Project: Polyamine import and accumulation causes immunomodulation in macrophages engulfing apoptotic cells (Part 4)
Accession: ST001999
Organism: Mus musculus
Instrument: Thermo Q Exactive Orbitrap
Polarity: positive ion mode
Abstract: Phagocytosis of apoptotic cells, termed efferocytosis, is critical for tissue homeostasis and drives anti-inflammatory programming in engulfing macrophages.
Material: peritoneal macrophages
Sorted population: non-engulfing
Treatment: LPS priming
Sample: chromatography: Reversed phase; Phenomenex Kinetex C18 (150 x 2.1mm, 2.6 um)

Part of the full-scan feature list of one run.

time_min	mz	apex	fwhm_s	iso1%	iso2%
0.78	198.906	1.3e5	9	-	-
0.78	215.979	1.1e5	13	-	-
0.78	209.987	1.0e5	12	-	-
0.78	238.952	8.5e4	11	-	-
0.78	264.989	8.4e4	11	-	-
0.78	147.984	7.3e4	6	-	-
0.78	247.979	6.3e4	4	-	-
0.78	225.955	5.5e4	5	-	-
0.78	224.963	5.0e4	4	-	-
0.78	201.865	4.9e4	3	-	-
0.79	156.984	8.3e5	16	-	-
0.79	234.956	6.8e5	11	11	-
0.79	104.071	3.3e5	43	-	-
0.79	231.903	2.9e5	10	-	-
0.79	184.933	2.2e5	11	-	-
0.79	116.011	1.8e5	9	-	-
0.79	210.009	1.7e5	10	-	-
0.79	173.916	1.5e5	14	-	-
0.79	316.960	1.4e5	5	-	-
0.79	196.909	1.3e5	10	-	-
0.79	126.091	1.1e5	19	-	-
0.79	216.939	8.6e4	9	-	-
0.79	211.983	7.9e4	11	-	-
0.79	237.913	7.1e4	8	-	-
0.79	147.031	6.7e4	34	-	-
0.79	205.971	6.6e4	10	-	-
0.79	189.010	5.6e4	3	-	-
0.79	183.996	5.1e4	2	-	-
0.79	130.123	5.1e4	10	-	-
0.79	141.102	4.8e4	10	-	-
0.79	191.926	4.6e4	1	-	-
0.79	185.979	4.5e4	2	-	-
0.79	191.885	4.1e4	2	-	-
0.79	171.076	3.9e4	3	-	-
0.80	72.045	3.4e5	65	-	-
0.80	117.103	3.3e5	7	-	-
0.80	118.050	2.8e5	78	-	-
0.80	115.087	2.5e5	76	-	-
0.80	146.081	2.5e5	77	-	-
0.80	203.974	2.1e5	10	-	-
0.80	186.930	1.4e5	11	-	-
0.80	224.948	1.2e5	11	-	-
0.80	119.082	1.1e5	9	-	-
0.80	99.014	1.1e5	2	-	-
0.80	255.231	8.9e4	61	-	-
0.80	137.060	7.2e4	63	-	-
0.80	75.056	1.1e6	64	-	-
0.80	114.055	5.3e5	68	-	-
0.80	169.006	2.5e5	6	-	-
0.80	174.994	1.9e5	19	-	-
0.80	209.983	7.6e4	5	-	-
0.80	283.262	6.9e4	60	-	-
0.80	214.987	6.6e4	9	-	-
0.80	130.509	6.4e4	7	-	-
0.80	713.065	5.7e4	3	-	-
0.80	186.112	4.7e4	8	-	-
0.81	110.522	2.8e5	3	-	-
0.81	106.087	1.1e5	5	-	-
0.81	196.017	5.2e4	2	-	-
0.81	187.107	4.4e4	7	-	-
0.81	86.026	7.8e4	4	-	-
0.81	99.092	7.4e4	7	-	-
0.81	134.039	5.2e4	6	-	-
0.82	106.539	1.4e5	7	-	-
0.82	205.003	8.4e4	7	-	-
0.82	109.065	5.6e4	38	-	-
0.82	120.102	4.7e4	3	-	-
0.82	168.982	1.4e5	10	-	-
0.82	186.993	9.9e4	9	-	-
0.83	308.090	2.9e5	3	-	-
0.83	120.066	1.1e5	6	-	-
0.83	95.032	9.0e4	7	-	-
0.83	374.041	6.2e4	2	-	-
0.83	130.018	6.1e4	7	-	-
0.83	275.959	4.9e4	9	-	-
0.84	127.979	4.0e5	8	-	-
0.84	145.990	3.2e5	7	-	-
0.84	115.958	2.1e5	13	-	-
0.84	163.956	1.1e5	9	-	-
0.84	180.959	8.2e4	10	-	-
0.84	160.977	5.9e4	7	-	-
0.84	209.153	5.3e4	34	-	-
0.84	108.045	5.0e4	6	-	-
0.84	170.081	4.7e4	7	-	-
0.84	158.081	1.3e6	61	-	-
0.84	214.003	5.3e5	12	-	-
0.84	143.081	5.1e5	69	-	-
0.84	144.065	4.4e5	64	-	-
0.84	160.097	4.0e5	65	-	-
0.84	195.968	4.0e5	13	-	-
0.84	168.961	3.2e5	11	-	-
0.84	97.534	3.0e5	8	-	-
0.84	182.029	2.5e5	9	-	-
0.84	193.930	2.3e5	11	-	-
0.84	105.520	2.3e5	7	-	-
0.84	236.956	2.0e5	11	-	-
0.84	137.046	1.9e5	3	-	-
0.84	170.957	1.9e5	11	-	-
0.84	158.012	1.7e5	11	-	-
0.84	99.014	1.7e5	2	-	-
